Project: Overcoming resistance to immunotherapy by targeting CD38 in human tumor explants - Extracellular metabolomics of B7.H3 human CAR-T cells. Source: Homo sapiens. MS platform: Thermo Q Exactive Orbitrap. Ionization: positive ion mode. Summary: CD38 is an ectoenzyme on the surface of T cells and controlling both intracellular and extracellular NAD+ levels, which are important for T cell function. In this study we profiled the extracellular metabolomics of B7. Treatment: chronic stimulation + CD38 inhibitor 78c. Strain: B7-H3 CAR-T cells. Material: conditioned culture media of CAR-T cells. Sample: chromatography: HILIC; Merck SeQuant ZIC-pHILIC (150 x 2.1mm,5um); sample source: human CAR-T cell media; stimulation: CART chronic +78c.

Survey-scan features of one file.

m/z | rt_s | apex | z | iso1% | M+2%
380.875 | 1132 | 4.9e5 | - | - | -
446.847 | 1132 | 3.0e5 | - | - | -
88.076 | 1133 | 8.6e5 | - | - | -
168.946 | 1133 | 6.4e5 | - | - | -
168.138 | 1133 | 4.4e5 | - | - | -
194.115 | 1133 | 2.9e5 | - | - | -
83.060 | 1135 | 2.2e6 | 1 | 4 | -
81.045 | 1135 | 3.1e5 | - | - | -
169.134 | 1150 | 2.0e5 | - | - | -
144.982 | 1155 | 3.3e5 | - | - | -
173.137 | 1155 | 2.4e5 | - | - | -
685.282 | 1156 | 7.1e5 | 1 | 31 | 10
128.107 | 1158 | 3.7e5 | - | - | -
176.092 | 1161 | 5.4e5 | - | - | -
124.087 | 1163 | 1.4e6 | - | - | -
123.040 | 1163 | 8.5e5 | 1 | 10 | 17
128.071 | 1164 | 1.5e6 | - | - | -
290.123 | 1164 | 1.3e6 | - | - | -
202.217 | 1164 | 1.0e6 | - | - | -
187.225 | 1164 | 6.4e5 | - | - | -
164.067 | 1164 | 4.2e5 | - | - | -
125.071 | 1164 | 4.1e5 | - | - | -
146.154 | 1164 | 3.3e5 | - | - | -
119.090 | 1164 | 2.9e5 | - | - | -
149.071 | 1164 | 2.2e5 | - | - | -
222.108 | 1171 | 6.5e5 | 1 | 7 | -
214.091 | 1171 | 6.4e5 | - | - | -
296.926 | 1171 | 4.4e5 | - | - | -
155.107 | 1171 | 2.9e5 | - | - | -
600.284 | 1171 | 2.4e5 | 1 | 25 | -
291.127 | 1171 | 2.0e5 | - | - | -
88.076 | 1180 | 9.7e5 | - | - | -
74.097 | 1180 | 5.5e5 | - | - | -
241.155 | 1180 | 2.9e5 | 1 | 16 | -
136.076 | 1180 | 2.1e5 | - | - | -
438.842 | 1188 | 2.2e5 | 1 | 24 | 25
143.040 | 1189 | 1.6e6 | - | - | -
239.139 | 1189 | 1.4e6 | 1 | 14 | -
291.640 | 1189 | 1.1e6 | - | - | -
156.077 | 1189 | 7.8e5 | - | - | -
